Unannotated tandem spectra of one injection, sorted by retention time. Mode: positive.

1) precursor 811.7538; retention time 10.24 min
184.074 | 6
495.443 | 1
496.444 | 1
509.459 | 1
510.461 | 4
511.456 | 4
512.462 | 3
523.471 | 2
524.473 | 2
525.476 | 2
526.483 | 2
535.469 | 1
536.478 | 3
537.477 | 8
538.485 | 11
539.492 | 2
539.515 | 1
540.497 | 2
550.490 | 2
551.496 | 6
552.502 | 7
553.512 | 1
564.506 | 2
565.511 | 5
566.514 | 5
578.523 | 1
594.545 | 2
811.743 | 100

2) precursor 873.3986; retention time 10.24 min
261.220 | 7
263.236 | 5
313.272 | 5
550.489 | 6
573.486 | 41
574.489 | 58
575.501 | 84
576.504 | 98
577.517 | 39
578.520 | 56
599.501 | 76
600.505 | 100
601.518 | 15
602.520 | 26
838.734 | 15
855.743 | 8
856.745 | 87
870.982 | 8

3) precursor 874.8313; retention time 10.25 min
261.221 | 5
262.224 | 5
263.235 | 5
313.273 | 4
551.495 | 4
573.486 | 15
574.490 | 41
575.498 | 87
576.505 | 72
577.511 | 95
578.521 | 44
579.523 | 46
599.502 | 23
600.505 | 70
601.511 | 100
602.521 | 14
603.527 | 26
839.738 | 15
857.749 | 83
871.981 | 7

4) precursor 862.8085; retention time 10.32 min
561.483 | 14
562.487 | 37
563.497 | 100
564.504 | 53
565.510 | 75
566.521 | 9
567.523 | 9
574.495 | 10
575.500 | 32
576.506 | 32
577.508 | 52
578.526 | 5
579.524 | 6
587.501 | 10
588.503 | 41
589.512 | 69
590.523 | 10
591.528 | 17
601.518 | 8
602.521 | 24
603.527 | 48
604.535 | 11
605.538 | 14
827.738 | 6
845.752 | 28
860.025 | 5

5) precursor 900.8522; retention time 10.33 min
339.290 | 4
576.506 | 5
577.517 | 18
578.522 | 34
579.525 | 33
599.501 | 9
600.506 | 12
601.518 | 100
602.521 | 7
603.533 | 61
604.539 | 5
605.541 | 6
626.521 | 13
627.527 | 21
865.752 | 6
883.769 | 41

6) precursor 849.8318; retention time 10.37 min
239.237 | 4
263.237 | 5
313.274 | 5
547.472 | 4
548.474 | 8
549.486 | 49
550.489 | 66
551.500 | 50
552.504 | 66
575.501 | 71
576.505 | 100
577.516 | 39
578.519 | 55
603.534 | 13
604.537 | 30
832.746 | 15
847.061 | 6

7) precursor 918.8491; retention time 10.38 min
88.114 | 27
605.557 | 1
612.884 | 2
613.893 | 25
614.895 | 19
615.901 | 1
918.846 | 100

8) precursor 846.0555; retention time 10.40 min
236.233 | 32
237.234 | 8
265.256 | 9
537.495 | 55
537.513 | 30
551.525 | 74
565.497 | 100
565.539 | 25
574.521 | 13
575.515 | 63
577.550 | 13
589.582 | 38

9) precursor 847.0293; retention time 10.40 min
243.213 | 5
313.279 | 11
547.476 | 28
547.507 | 10
549.493 | 91
551.494 | 7
551.513 | 34
563.517 | 10
573.490 | 100
575.505 | 56
579.537 | 13
601.502 | 5
601.531 | 30
607.596 | 10
811.744 | 12
829.746 | 12

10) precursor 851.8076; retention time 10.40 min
549.488 | 6
550.490 | 17
551.497 | 31
552.504 | 51
553.510 | 41
554.512 | 34
575.501 | 9
576.507 | 43
577.512 | 90
578.516 | 100
579.527 | 18
580.528 | 15
605.544 | 5
606.546 | 5
834.751 | 5

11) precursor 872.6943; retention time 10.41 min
263.235 | 4
287.237 | 6
313.277 | 12
551.503 | 86
571.467 | 6
573.489 | 43
575.506 | 92
577.521 | 45
599.503 | 100
601.518 | 23
603.533 | 8
605.548 | 12
837.728 | 5
853.728 | 7
855.743 | 53

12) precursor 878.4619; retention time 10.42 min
575.504 | 9
576.507 | 25
577.511 | 74
578.517 | 100
579.523 | 97
580.527 | 70
581.530 | 30
601.518 | 8
602.522 | 23
603.527 | 64
604.529 | 88
605.534 | 58
606.545 | 6
860.767 | 5
861.771 | 22

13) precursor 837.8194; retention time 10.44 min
537.488 | 43
538.492 | 69
549.487 | 9
550.492 | 18
551.503 | 13
552.508 | 26
563.504 | 56
564.507 | 100
565.518 | 5
566.522 | 12
577.520 | 30
578.523 | 64
591.534 | 5
592.538 | 12
820.747 | 4

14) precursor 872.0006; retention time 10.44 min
250.255 | 6
327.296 | 15
574.504 | 14
575.501 | 45
591.504 | 20
597.485 | 10
600.534 | 5
601.511 | 69
601.531 | 10
853.782 | 12
854.708 | 18
857.768 | 100

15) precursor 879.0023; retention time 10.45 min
576.508 | 12
577.515 | 42
578.520 | 90
579.525 | 100
580.529 | 29
581.526 | 21
602.521 | 8
603.526 | 32
604.532 | 68
605.537 | 65
607.551 | 4
861.766 | 17

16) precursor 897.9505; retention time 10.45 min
264.250 | 6
264.263 | 12
265.268 | 10
266.288 | 11
551.500 | 6
552.509 | 6
575.512 | 6
576.515 | 11
592.522 | 13
597.485 | 9
599.500 | 7
600.492 | 15
600.530 | 10
601.511 | 4
606.550 | 7
606.576 | 9
615.520 | 7
615.632 | 13
616.615 | 7
616.628 | 7
616.650 | 7
617.638 | 20
623.487 | 12
623.514 | 4
879.703 | 22
879.753 | 100

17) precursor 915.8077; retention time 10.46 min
593.543 | 3
594.542 | 2
602.520 | 2
610.875 | 13
611.879 | 50
612.886 | 42
613.889 | 15
615.533 | 2
616.537 | 5
618.552 | 3
633.631 | 2
897.876 | 10
898.779 | 3
915.814 | 100

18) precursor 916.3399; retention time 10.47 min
610.870 | 4
611.878 | 42
612.883 | 36
613.890 | 15
614.895 | 2
916.339 | 100

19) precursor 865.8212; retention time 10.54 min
549.492 | 6
550.485 | 11
563.500 | 11
564.501 | 22
565.517 | 51
566.521 | 86
567.529 | 10
568.516 | 5
577.520 | 49
578.522 | 68
579.522 | 9
580.526 | 7
583.526 | 5
589.533 | 4
590.532 | 5
591.532 | 59
592.536 | 100
594.552 | 8
603.525 | 8
605.544 | 5
606.551 | 9
607.563 | 5
620.543 | 6
848.758 | 11
863.036 | 8

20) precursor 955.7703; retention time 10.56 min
315.273 | 3
551.501 | 8
577.516 | 12
578.493 | 3
578.535 | 6
579.532 | 7
580.529 | 5
604.547 | 8
605.537 | 18
606.535 | 6
606.555 | 4
608.577 | 6
631.558 | 3
634.576 | 3
653.542 | 5
653.570 | 3
654.544 | 18
655.553 | 20
656.558 | 24
657.584 | 3
658.570 | 4
681.566 | 7
682.563 | 5
847.564 | 2
937.808 | 3
938.814 | 59
952.768 | 3
955.768 | 100

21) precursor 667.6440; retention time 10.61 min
369.351 | 69
370.356 | 100

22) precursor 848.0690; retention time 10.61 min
549.489 | 57
550.496 | 65
552.513 | 21
565.506 | 26
573.487 | 43
574.484 | 37
575.486 | 100
576.530 | 27
577.517 | 27
577.557 | 16
591.528 | 11
591.581 | 5

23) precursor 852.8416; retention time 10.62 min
550.491 | 8
551.501 | 27
552.507 | 53
553.510 | 52
577.520 | 24
578.523 | 84
579.526 | 100
580.536 | 6
581.540 | 6
607.555 | 5

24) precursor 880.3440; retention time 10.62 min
576.507 | 8
577.511 | 26
578.520 | 62
579.525 | 100
580.528 | 92
581.530 | 47
582.544 | 14
583.542 | 4
603.534 | 5
604.537 | 27
605.541 | 62
606.546 | 72
607.547 | 26
863.794 | 4

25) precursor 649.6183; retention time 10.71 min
81.072 | 10
161.130 | 4
189.163 | 5
203.181 | 4
243.209 | 6
259.244 | 4
287.275 | 6
301.287 | 5
313.289 | 5
319.264 | 4
333.278 | 5
347.294 | 11
355.336 | 7
361.310 | 73
369.351 | 100
373.309 | 37
387.327 | 9
401.338 | 6
441.373 | 9
523.439 | 6
537.460 | 4
647.523 | 4

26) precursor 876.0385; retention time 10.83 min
551.504 | 5
575.504 | 50
576.508 | 96
577.514 | 41
578.522 | 80
579.533 | 10
601.518 | 41
602.521 | 100
603.541 | 9
604.548 | 5
858.743 | 8
858.780 | 12
858.813 | 5

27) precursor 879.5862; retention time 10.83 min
577.517 | 62
578.521 | 93
579.532 | 60
580.535 | 92
605.549 | 59
606.552 | 100
862.786 | 5
877.003 | 5

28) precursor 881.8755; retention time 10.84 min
551.499 | 19
552.505 | 33
577.519 | 7
578.522 | 33
579.527 | 63
580.532 | 77
581.541 | 58
582.544 | 44
605.549 | 6
606.553 | 29
607.560 | 79
608.564 | 100

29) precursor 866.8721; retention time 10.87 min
565.520 | 11
579.534 | 100
593.550 | 10

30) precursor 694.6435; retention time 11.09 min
369.353 | 82
579.536 | 100

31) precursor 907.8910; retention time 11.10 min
577.519 | 7
578.523 | 12
580.540 | 5
605.551 | 46
606.554 | 100
607.565 | 33
608.570 | 67
633.581 | 10
634.585 | 21

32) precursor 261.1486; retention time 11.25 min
88.114 | 7
98.976 | 100
99.979 | 19
140.002 | 21
141.003 | 17
158.993 | 10
159.034 | 12
159.974 | 5
160.002 | 11
160.035 | 22
200.059 | 11
201.022 | 10
201.069 | 20
201.103 | 6
226.191 | 8
242.974 | 5
243.156 | 7
244.124 | 9

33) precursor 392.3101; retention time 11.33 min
149.023 | 100
150.026 | 50
167.034 | 11
168.037 | 6
280.163 | 7

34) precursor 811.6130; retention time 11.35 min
184.071 | 10
184.090 | 2
323.224 | 2
369.351 | 17
383.248 | 6
751.596 | 27
769.577 | 1
769.634 | 2
811.607 | 100

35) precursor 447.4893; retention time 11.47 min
55.059 | 16
57.073 | 9
69.073 | 24
84.085 | 5
85.097 | 15
97.105 | 5
149.024 | 83
167.040 | 3
265.206 | 9
406.303 | 21
447.495 | 100

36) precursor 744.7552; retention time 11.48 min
125.131 | 2
184.074 | 5
279.221 | 2
293.238 | 2
447.492 | 18
464.507 | 4
489.469 | 3
503.477 | 3
543.589 | 3
615.616 | 8
666.958 | 3
684.990 | 3
727.736 | 53
742.354 | 4
744.763 | 100

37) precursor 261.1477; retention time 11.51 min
54.989 | 5
56.000 | 5
98.977 | 100
99.979 | 23
116.985 | 6
140.003 | 35
140.963 | 11
141.004 | 18
141.044 | 23
158.995 | 9
159.009 | 6
159.034 | 27
159.969 | 5
159.991 | 15
160.033 | 12
160.041 | 14
177.073 | 9
178.062 | 15
200.932 | 10
201.062 | 18
201.098 | 5
201.119 | 7
201.161 | 6
219.089 | 10
219.125 | 8
233.138 | 6
242.966 | 11
243.149 | 11

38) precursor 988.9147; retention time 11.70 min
549.489 | 1
551.504 | 1
575.503 | 6
577.522 | 5
578.527 | 1
603.535 | 8
605.554 | 2
687.628 | 6
689.644 | 15
691.663 | 11
715.660 | 13
717.683 | 2
988.929 | 100

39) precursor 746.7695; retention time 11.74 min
71.089 | 3
97.100 | 3
102.131 | 3
111.115 | 4
125.131 | 4
139.150 | 2
184.071 | 14
225.260 | 2
245.229 | 5
263.236 | 3
281.251 | 7
377.417 | 3
433.467 | 6
447.493 | 34
449.509 | 5
464.515 | 5
473.510 | 3
475.530 | 7
492.538 | 3
605.548 | 6
686.758 | 2
703.470 | 2
705.628 | 5
711.736 | 5
728.772 | 2
729.755 | 30
729.815 | 4
746.775 | 100

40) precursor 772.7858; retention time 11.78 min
279.232 | 6
475.524 | 33
492.545 | 5
643.640 | 3
755.765 | 75
772.791 | 100

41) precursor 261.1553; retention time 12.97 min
98.976 | 100
99.978 | 27
140.001 | 24
141.004 | 20
141.040 | 9
158.998 | 9
159.035 | 21
159.999 | 16
160.036 | 13
201.059 | 13
201.121 | 7
220.094 | 5
242.975 | 12

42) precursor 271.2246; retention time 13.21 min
127.089 | 11
127.957 | 45
128.040 | 15
142.090 | 15
144.983 | 14
169.103 | 10
169.966 | 100
170.098 | 13
187.149 | 9
210.992 | 51
212.131 | 13
217.200 | 8
226.984 | 12
227.023 | 8
228.004 | 12
229.082 | 8
229.113 | 12
229.148 | 17
229.983 | 18
230.027 | 29
235.201 | 15
237.010 | 10
243.126 | 9
253.185 | 14
253.216 | 47
254.137 | 14
254.185 | 9
254.219 | 10

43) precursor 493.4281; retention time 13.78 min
102.128 | 100
103.132 | 27
363.169 | 4
364.174 | 10
420.240 | 9
476.300 | 17

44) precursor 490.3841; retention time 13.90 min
83.088 | 4
100.113 | 49
391.284 | 3
490.388 | 100

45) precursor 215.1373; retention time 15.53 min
69.962 | 9
71.942 | 6
89.035 | 10
113.951 | 100
131.082 | 17
131.962 | 14
154.977 | 82
173.093 | 4
173.128 | 42
174.007 | 10
198.132 | 5
215.135 | 27

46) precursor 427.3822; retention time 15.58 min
101.062 | 8
121.098 | 6
139.112 | 17
185.116 | 100
203.128 | 7
297.241 | 10
315.256 | 21
344.984 | 11
367.182 | 5
410.276 | 16
410.290 | 10
410.410 | 10
427.380 | 83

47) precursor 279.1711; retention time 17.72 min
98.976 | 100
149.023 | 44
158.996 | 40
159.032 | 66
201.046 | 21
205.086 | 5
219.054 | 17
219.090 | 16

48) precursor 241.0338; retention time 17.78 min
98.976 | 37
140.001 | 16
159.032 | 4
180.978 | 100

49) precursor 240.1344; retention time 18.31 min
77.037 | 2
84.080 | 2
85.041 | 30
127.086 | 58
128.030 | 5
149.022 | 7
177.058 | 3
180.981 | 6
198.093 | 15
198.122 | 5
223.123 | 2
240.136 | 100

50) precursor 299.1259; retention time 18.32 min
96.952 | 17
98.973 | 9
130.939 | 70
130.961 | 6
152.922 | 5
153.017 | 7
154.937 | 5
172.980 | 5
180.976 | 12
187.002 | 100
194.923 | 19
216.949 | 28
238.924 | 8
238.973 | 5
240.956 | 5
243.068 | 58
257.966 | 15
299.126 | 47

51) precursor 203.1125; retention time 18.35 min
71.955 | 5
82.999 | 100
101.009 | 68
101.950 | 15
101.973 | 5
102.092 | 9
111.005 | 5
125.024 | 5
142.080 | 6
143.020 | 16
143.055 | 94
161.064 | 4
161.970 | 12
162.008 | 4
185.084 | 5
203.113 | 31

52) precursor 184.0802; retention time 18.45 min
82.999 | 100
84.082 | 9
101.010 | 44
101.019 | 8
101.107 | 10
101.951 | 15
124.024 | 57
125.039 | 8
142.100 | 5
142.972 | 5
143.021 | 8
143.055 | 47
167.112 | 5
184.079 | 40

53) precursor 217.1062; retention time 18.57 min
54.989 | 6
98.976 | 100
111.048 | 7
114.917 | 13
115.958 | 6
155.072 | 12
156.933 | 5
157.018 | 41
158.013 | 10
172.948 | 5
173.084 | 13
174.938 | 4
217.108 | 26

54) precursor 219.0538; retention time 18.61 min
54.989 | 7
98.976 | 100
158.996 | 12
159.033 | 33

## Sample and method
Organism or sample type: Homo sapiens
Study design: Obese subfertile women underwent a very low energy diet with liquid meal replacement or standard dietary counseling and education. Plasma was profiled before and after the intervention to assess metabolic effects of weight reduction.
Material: plasma
Project: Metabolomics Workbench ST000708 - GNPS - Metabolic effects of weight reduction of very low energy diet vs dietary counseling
